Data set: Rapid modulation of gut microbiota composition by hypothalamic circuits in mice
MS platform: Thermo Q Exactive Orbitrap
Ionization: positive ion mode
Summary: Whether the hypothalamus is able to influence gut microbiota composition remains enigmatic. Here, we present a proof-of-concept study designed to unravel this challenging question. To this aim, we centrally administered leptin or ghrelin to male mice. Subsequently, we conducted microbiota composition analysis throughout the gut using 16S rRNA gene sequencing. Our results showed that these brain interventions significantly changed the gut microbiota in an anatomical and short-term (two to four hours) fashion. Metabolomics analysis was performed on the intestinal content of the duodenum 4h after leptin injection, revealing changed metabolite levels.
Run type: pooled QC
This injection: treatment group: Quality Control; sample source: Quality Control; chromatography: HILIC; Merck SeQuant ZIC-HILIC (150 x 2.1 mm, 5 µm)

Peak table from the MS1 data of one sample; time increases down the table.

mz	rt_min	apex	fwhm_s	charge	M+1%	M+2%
83.0692	21.74	3.2e4	87	-	-	-
154.1226	21.74	2.1e4	183	-	-	-
137.0457	21.84	7.7e5	13	-	-	-
118.0661	21.84	1.9e5	13	-	-	-
83.0405	21.84	1.2e5	90	-	-	-
154.0722	21.84	2.3e4	45	-	-	-
89.1073	21.90	8.0e5	19	1	4	-
74.0601	21.90	5.9e5	122	-	-	-
136.0617	21.90	5.6e5	161	-	-	-
115.0695	21.90	4.7e5	116	-	-	-
72.0808	21.90	4.2e5	22	1	5	-
114.0704	21.90	7.4e4	177	-	-	-
114.0337	21.90	2.3e4	99	-	-	-
139.1230	21.90	2.2e4	189	-	-	-
224.1854	21.90	2.1e4	231	-	-	-
134.0712	21.90	2.0e4	77	-	-	-
61.0399	21.95	1.8e5	35	-	-	-
128.1070	21.95	9.6e4	872	-	-	-
172.1524	21.95	4.7e4	295	-	-	-
108.0574	21.95	4.5e4	176	-	-	-
126.0913	21.95	3.7e4	260	-	-	-
96.0574	21.95	3.5e4	87	-	-	-
158.1539	21.95	3.3e4	437	-	-	-
183.9746	21.95	2.6e4	160	-	-	-
260.9314	21.95	2.2e4	132	-	-	-
123.0552	22.01	4.7e5	90	-	-	-
268.1037	22.01	3.1e5	684	1	14	-
306.2787	22.01	4.7e4	527	-	-	-
202.1226	22.01	2.5e4	93	-	-	-
234.9563	22.01	2.3e4	164	-	-	-
257.9335	22.01	2.2e4	138	-	-	-
83.0578	22.06	2.9e5	45	-	-	-
83.0806	22.06	1.2e5	26	-	-	-
141.1134	22.11	4.5e5	23	-	-	-
76.0393	22.11	3.5e5	51	-	-	-
96.0443	22.11	1.6e5	598	-	-	-
81.0425	22.11	9.7e4	83	-	-	-
114.0622	22.11	7.6e4	45	-	-	-
111.0917	22.11	2.9e4	382	-	-	-
114.0987	22.11	2.6e4	206	-	-	-
282.1191	22.11	2.1e4	109	-	-	-
136.1120	22.11	2.1e4	71	-	-	-
124.0888	22.11	2.0e4	71	-	-	-
137.0457	22.17	7.7e5	29	-	-	-
61.0287	22.17	2.1e5	289	-	-	-
230.1748	22.17	2.1e4	160	-	-	-
137.1034	22.22	5.9e4	26	-	-	-
164.0918	22.33	2.1e4	39	-	-	-
102.0913	22.38	3.2e5	13	-	-	-
145.0971	22.38	2.0e4	177	-	-	-
377.3238	22.43	2.2e4	22	-	-	-
82.0526	22.49	4.4e4	58	-	-	-
148.9352	22.59	2.4e4	13	-	-	-
167.0814	22.59	2.0e4	77	-	-	-
137.1033	22.65	7.0e4	45	-	-	-
114.0629	22.70	7.0e4	51	-	-	-
138.0549	22.70	3.3e4	193	-	-	-
132.0031	22.70	3.1e4	135	-	-	-
122.5470	22.70	2.3e4	29	-	-	-
171.9928	22.70	2.3e4	109	-	-	-
74.0601	22.76	5.8e5	19	-	-	-
79.9897	22.76	4.7e5	38	-	-	-
197.0007	22.76	4.1e5	649	-	-	-
94.0525	22.76	3.2e5	35	-	-	-
226.9360	22.76	6.3e4	103	-	-	-
215.9795	22.76	3.1e4	170	-	-	-
236.9068	22.76	2.9e4	135	-	-	-
95.0631	22.76	2.7e4	55	-	-	-
210.1334	22.76	2.4e4	58	-	-	-
328.9150	22.76	2.2e4	29	-	-	-
118.1225	22.81	2.1e4	55	-	-	-
209.9459	22.86	1.5e5	395	-	-	-
110.0598	22.86	8.1e4	13	-	-	-
154.9901	22.86	6.2e4	154	-	-	-
216.0065	22.86	2.4e4	119	-	-	-
83.0579	22.91	3.1e5	55	-	-	-
81.0251	22.91	4.0e4	221	-	-	-
223.9615	22.91	3.9e4	157	-	-	-
174.9533	22.91	3.0e4	382	-	-	-
209.0919	22.91	2.4e4	177	-	-	-
310.3099	22.91	2.2e4	71	-	-	-
130.0975	22.91	2.1e4	138	-	-	-
179.1177	22.91	2.1e4	32	-	-	-
120.0655	22.97	2.8e5	141	-	-	-
120.0807	22.97	2.1e5	58	-	-	-
118.0661	22.97	1.9e5	13	-	-	-
151.0964	22.97	1.8e5	595	-	-	-
160.0756	22.97	5.0e4	32	-	-	-
122.0600	22.97	3.2e4	138	-	-	-
175.1075	22.97	2.6e4	109	-	-	-
112.0393	22.97	2.3e4	35	-	-	-
111.0440	22.97	2.2e4	32	-	-	-
161.1072	22.97	2.2e4	103	-	-	-
61.0399	23.02	2.0e5	77	-	-	-
122.0712	23.02	2.4e4	209	-	-	-
79.9897	23.08	4.7e5	26	-	-	-
76.0393	23.08	3.7e5	51	-	-	-
208.9182	23.13	1.1e5	151	-	-	-
240.0961	23.13	2.4e4	292	-	-	-
277.9216	23.18	7.9e4	151	-	-	-
